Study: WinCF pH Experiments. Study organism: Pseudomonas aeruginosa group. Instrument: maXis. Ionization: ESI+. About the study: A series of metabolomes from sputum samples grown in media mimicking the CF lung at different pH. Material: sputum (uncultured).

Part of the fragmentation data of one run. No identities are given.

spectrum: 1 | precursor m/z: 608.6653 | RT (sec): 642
282.313 10000
355.068 6655
356.070 4094
299.059 3372
239.093 3323
283.319 2952
606.688 2067
284.297 2009
520.578 2009
303.022 1714
300.059 1438
281.049 1285
608.667 1285
285.007 1143

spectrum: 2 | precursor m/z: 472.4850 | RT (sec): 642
472.486 10000
430.756 987
178.118 815
109.095 729
273.062 729
285.183 719
292.279 698
329.166 676
341.182 676
133.103 633
470.521 612
273.164 590
313.208 580
455.267 580

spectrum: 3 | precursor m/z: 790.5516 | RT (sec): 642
184.073 10000
522.590 1136
510.562 1042
605.551 1025
164.009 975
185.076 948
146.981 765
606.555 715
511.561 565
735.526 560
508.587 488
603.529 466
605.694 443
604.539 427

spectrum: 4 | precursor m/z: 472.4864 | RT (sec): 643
472.488 10000
166.144 1125
303.710 1040
312.326 940
139.083 883
241.812 826
358.319 798
452.511 798
469.519 798
407.282 769
255.286 741
310.352 741
271.066 726
288.173 726

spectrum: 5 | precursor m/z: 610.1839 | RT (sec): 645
355.071 10000
282.313 8525
239.095 7734
356.070 6289
285.008 5786
299.062 5786
283.319 3203
221.083 2898
357.065 2238
521.585 1577
149.044 1549
400.983 1539
300.066 1367
344.968 1367

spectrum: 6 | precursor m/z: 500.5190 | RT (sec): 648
500.517 10000
497.551 7871
498.547 4761
268.299 3318
133.063 2585
163.115 2219
283.315 1991
498.495 1899
383.216 1761
241.286 1740
258.274 1693
479.541 1693
269.301 1670
240.269 1625

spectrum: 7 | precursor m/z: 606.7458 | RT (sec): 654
355.121 10000
419.054 3369
299.108 3152
239.131 3086
147.091 2847
590.718 2610
520.669 2435
267.042 2347
285.046 2108
270.316 2065
424.512 1913
239.192 1740
284.337 1652
565.748 1609

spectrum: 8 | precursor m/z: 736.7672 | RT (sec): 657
184.128 10000
551.495 2257
607.576 2257
185.137 2107
608.583 1094
664.665 1081
184.177 1067
663.659 1039
553.497 971
680.540 958
410.267 889
485.689 834
577.675 793
733.777 793

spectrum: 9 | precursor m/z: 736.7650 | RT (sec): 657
184.128 10000
607.578 2737
664.655 2213
185.134 1864
553.502 1844
663.653 1805
608.575 1768
665.659 1456
505.976 1417
606.417 1321
156.173 1282
495.442 1223
105.100 1146
552.534 1088

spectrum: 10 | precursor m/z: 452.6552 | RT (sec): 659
452.657 10000
124.126 461
327.674 449
419.365 407
141.175 377
195.182 377
333.733 353
328.225 341
187.093 335
272.249 335
407.806 323
433.404 317
193.060 305
188.096 287

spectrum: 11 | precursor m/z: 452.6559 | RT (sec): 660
452.657 10000
353.735 537
283.249 502
374.984 474
450.405 384
315.284 349
187.091 335
300.312 335
97.131 328
373.077 328
344.969 321
188.091 314
228.166 314
394.057 314

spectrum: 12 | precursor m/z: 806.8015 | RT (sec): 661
144.156 10000
143.125 9966
141.146 3633
184.129 1816
142.164 1733
148.131 1650
140.126 1260
164.057 1161
142.138 1144
337.380 1078
607.578 1045
389.418 1020
139.137 821
361.385 721

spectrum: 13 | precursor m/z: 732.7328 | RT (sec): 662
184.129 10000
687.653 5073
688.653 3035
339.390 1846
340.401 1732
689.660 1654
663.654 1597
185.134 1201
607.569 1178
686.655 850
608.599 781
184.061 770
551.498 748
113.131 725

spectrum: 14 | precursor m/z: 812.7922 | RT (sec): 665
184.129 10000
208.059 5522
150.149 3633
151.133 2664
152.129 2456
148.131 2109
147.134 1594
149.128 1505
152.166 1406
108.099 1366
810.856 1337
750.736 1030
209.064 1010
153.152 921

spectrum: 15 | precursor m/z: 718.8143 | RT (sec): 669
184.072 10000
718.811 2406
577.515 1033
510.553 773
508.571 701
185.078 693
716.803 657
522.594 614
132.162 592
155.107 578
93.078 513
124.084 506
445.351 477
184.115 470

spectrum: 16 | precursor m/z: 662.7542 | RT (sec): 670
662.751 10000
510.555 2896
124.086 2305
177.111 2262
282.324 2072
660.656 1670
268.262 1565
166.103 1522
466.529 1522
205.107 1438
286.144 1438
391.310 1395
286.311 1375
256.262 1332

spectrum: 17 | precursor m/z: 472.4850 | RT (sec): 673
472.484 10000
469.538 1204
470.416 429
417.390 393
186.102 388
281.303 388
292.299 376
312.894 370
442.731 364
124.085 358
299.322 358
226.250 346
298.300 346
276.118 341

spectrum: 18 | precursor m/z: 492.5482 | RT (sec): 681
492.549 10000
254.283 3621
490.530 2067
242.283 1956
282.307 1364
240.264 1196
256.258 1017
270.312 983
478.540 804
205.121 793
489.520 793
124.082 782
111.116 737
242.244 737

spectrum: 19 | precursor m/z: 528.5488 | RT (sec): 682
525.599 10000
528.548 5425
526.581 4412
255.286 3743
254.281 2803
272.299 2386
286.315 2062
283.314 1826
493.544 1609
270.316 1573
166.013 1501
266.049 1483
483.313 1338
389.220 1230

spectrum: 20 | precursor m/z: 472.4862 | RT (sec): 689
472.486 10000
469.537 8369
470.550 2566
260.017 1522
468.543 1522
201.239 1239
435.467 1239
124.088 1196
215.259 1196
227.256 1130
338.368 1130
125.128 1087
219.231 1044
226.286 1022

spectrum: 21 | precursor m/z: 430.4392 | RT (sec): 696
430.440 10000
166.097 2000
321.320 1760
175.144 1493
109.102 1387
177.014 1360
179.130 1360
121.080 1333
165.088 1333
170.963 1306
254.281 1306
347.206 1281
332.117 1254
162.048 1227

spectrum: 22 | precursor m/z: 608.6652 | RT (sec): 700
282.313 10000
284.289 2588
606.645 2070
283.317 1869
492.551 1376
284.326 1326
270.307 1262
538.580 1136
296.337 1061
590.607 959
268.292 909
510.558 884
184.212 808
187.194 795

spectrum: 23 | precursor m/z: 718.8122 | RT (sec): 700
184.072 10000
718.816 4382
466.530 1840
577.513 1647
716.790 1356
522.591 1271
510.551 872
186.078 836
415.387 799
579.505 751
184.042 739
166.097 714
488.504 714
185.078 702

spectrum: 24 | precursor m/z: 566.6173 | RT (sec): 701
282.313 10000
284.291 7607
511.557 6074
510.555 3923
268.295 3469
464.520 3325
520.579 3254
254.281 2822
283.316 2751
256.267 2727
564.617 2512
493.546 2488
566.624 2488
240.265 2296

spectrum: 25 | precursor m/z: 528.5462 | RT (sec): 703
525.601 10000
528.546 4246
526.589 2661
494.555 2212
283.315 1761
118.084 1683
467.527 1409
525.668 1331
149.100 1292
254.298 1272
520.911 1252
124.085 1213
255.279 1213
165.087 1194

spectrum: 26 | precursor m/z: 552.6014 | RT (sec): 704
254.280 10000
282.313 7979
534.551 2820
464.515 2771
226.249 2720
492.548 2205
550.587 2123
552.600 1931
550.620 1810
268.296 1719
255.284 1547
283.319 1487
296.323 1305
466.533 1244

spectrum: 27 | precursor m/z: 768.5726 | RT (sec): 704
184.071 10000
164.007 3879
710.519 1533
467.533 1262
361.186 1194
711.524 1180
510.564 1154
575.282 1099
466.530 1058
563.542 1004
709.508 991
440.524 963
177.115 895
452.470 895

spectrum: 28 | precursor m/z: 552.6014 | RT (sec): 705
282.312 10000
254.282 6318
510.555 2751
268.296 2632
464.514 2125
256.261 1936
535.555 1853
266.282 1842
511.563 1842
550.594 1807
492.547 1641
283.317 1582
226.251 1499
493.548 1488

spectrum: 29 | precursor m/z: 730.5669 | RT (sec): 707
184.071 10000
339.285 6709
466.527 4590
589.557 3274
124.087 1956
392.288 1797
340.287 1776
203.081 1556
522.592 1417
305.250 1398
587.533 1398
277.168 1377
135.113 1338
393.288 1338

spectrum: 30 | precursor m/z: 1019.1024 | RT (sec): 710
510.558 10000
508.544 4148
511.562 3181
509.541 1896
522.593 1823
512.561 1760
513.569 809
466.535 770
883.769 605
509.594 526
523.598 526
524.621 458
567.623 436
467.531 419

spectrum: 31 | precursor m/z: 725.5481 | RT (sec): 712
361.273 10000
184.074 4172
666.486 2964
362.277 2612
542.490 2554
667.484 2241
364.262 2125
417.217 2086
185.073 2008
725.548 1852
585.525 1735
269.255 1696
203.178 1578
543.485 1384

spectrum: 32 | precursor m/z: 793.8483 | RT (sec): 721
508.541 10000
509.547 4526
184.073 4006
510.552 3181
185.076 2462
522.597 1942
736.545 1621
726.552 1530
508.600 1467
613.522 1437
733.516 1331
589.575 1208
511.557 1147
681.583 1116

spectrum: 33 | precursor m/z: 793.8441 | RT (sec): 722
508.544 10000
510.549 5356
509.547 4150
184.073 3999
522.598 3611
523.591 1851
511.567 1836
605.559 1702
735.523 1194
607.560 1164
725.570 1089
484.329 1000
512.567 985
367.867 970

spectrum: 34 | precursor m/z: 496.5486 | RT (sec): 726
494.568 10000
496.550 6528
254.283 2183
268.302 1242
478.535 1191
226.254 941
282.315 936
493.561 769
244.266 686
255.289 681
228.234 612
408.460 542
479.536 528
272.295 454

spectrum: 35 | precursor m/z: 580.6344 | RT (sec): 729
254.281 10000
282.313 7466
492.545 5464
283.313 3318
256.260 2832
493.548 2406
284.293 1980
255.286 1812
562.583 1643
578.615 1633
268.296 1445
580.626 1307
310.317 1267
522.589 1168

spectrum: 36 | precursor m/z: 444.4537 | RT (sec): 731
444.452 10000
399.249 1368
123.071 1016
333.270 804
184.068 790
230.080 776
246.219 776
197.185 734
179.107 720
166.097 677
311.183 663
297.168 635
373.229 635
147.092 592

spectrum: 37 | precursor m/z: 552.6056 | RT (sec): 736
282.314 10000
254.283 9121
550.624 3831
509.546 3652
464.519 3562
283.315 3130
508.543 3015
226.249 1941
552.606 1737
268.299 1686
508.606 1494
492.549 1277
520.577 1265
510.568 1226

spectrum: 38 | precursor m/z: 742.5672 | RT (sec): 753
184.072 10000
605.551 2549
146.983 2268
603.534 1943
270.983 1858
522.599 1685
537.519 1598
293.286 1555
742.566 1490
670.598 1447
184.107 1404
604.526 1404
124.087 1361
203.136 1339

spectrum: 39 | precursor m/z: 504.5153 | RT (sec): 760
504.516 10000
256.264 1591
124.087 1395
284.298 1290
166.186 912
430.334 900
419.655 887
455.308 887
99.043 847
286.310 795
245.116 782
307.146 782
151.113 769
242.289 769

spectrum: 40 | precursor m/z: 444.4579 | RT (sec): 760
444.459 10000
437.730 1151
119.087 987
173.072 970
351.859 905
401.236 888
264.183 872
181.057 839
414.168 839
407.745 773
162.053 707
375.087 707
335.346 691
385.237 691

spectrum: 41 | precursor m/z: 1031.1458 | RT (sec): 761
522.601 10000
494.569 4788
523.603 4468
495.573 2306
524.599 1337
496.569 446
494.667 356
511.569 356
510.561 333
480.545 318
497.559 310
506.224 310
432.750 275
810.292 271

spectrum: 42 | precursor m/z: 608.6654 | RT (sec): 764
282.313 10000
520.576 2135
608.671 1986
283.315 1957
284.291 1787
254.277 1768
492.542 1619
286.311 1361
521.578 953
266.285 914
269.300 914
268.296 884
253.262 864
606.689 795

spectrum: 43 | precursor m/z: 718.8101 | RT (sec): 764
184.070 10000
718.810 3833
522.601 1004
391.323 767
275.279 756
139.096 723
506.150 702
716.794 702
185.073 691
418.735 691
589.393 691
221.228 659
426.458 659
494.568 659

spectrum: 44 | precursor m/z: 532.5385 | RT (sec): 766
532.540 10000
284.291 2830
530.552 2358
529.546 1863
261.212 1627
347.279 1510
499.539 1415
260.984 1392
268.292 1392
226.255 1344
111.118 1321
377.175 1321
485.432 1321
277.132 1273

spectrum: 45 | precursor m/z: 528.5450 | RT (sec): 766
525.599 10000
528.544 5737
255.287 3279
254.279 2079
199.216 1801
226.251 1669
282.317 1566
526.615 1464
525.672 1346
198.220 1317
436.488 1259
198.154 1245
218.921 1113
272.316 1025

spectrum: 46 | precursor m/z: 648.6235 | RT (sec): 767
264.265 10000
265.269 4180
282.275 4053
253.268 3088
282.314 2644
211.202 1750
252.260 1714
282.352 1536
646.618 1517
522.590 1447
391.287 1428
284.287 1411
264.313 1322
262.244 1196

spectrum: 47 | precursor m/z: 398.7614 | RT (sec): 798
337.204 10000
331.213 5986
319.191 4944
338.208 3149
339.218 2559
371.262 2457
184.072 1685
256.002 1685
163.015 1475
355.214 1324
343.213 1284
321.207 1244
313.203 1224
357.218 1204

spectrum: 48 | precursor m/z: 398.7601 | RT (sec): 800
337.203 10000
331.212 2498
184.073 2300
338.206 2102
319.193 2003
355.216 1689
339.219 1671
357.226 1465
332.217 1411
371.264 1411
313.202 1285
295.191 1257
163.147 1096
125.000 1078

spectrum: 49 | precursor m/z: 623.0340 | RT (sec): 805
623.033 10000
539.999 5955
385.937 2999
439.909 2956
477.980 2869
492.120 2869
459.348 2781
331.971 2696
351.969 2652
413.401 2652
469.870 2652
475.986 2565
559.005 2521
603.028 2477
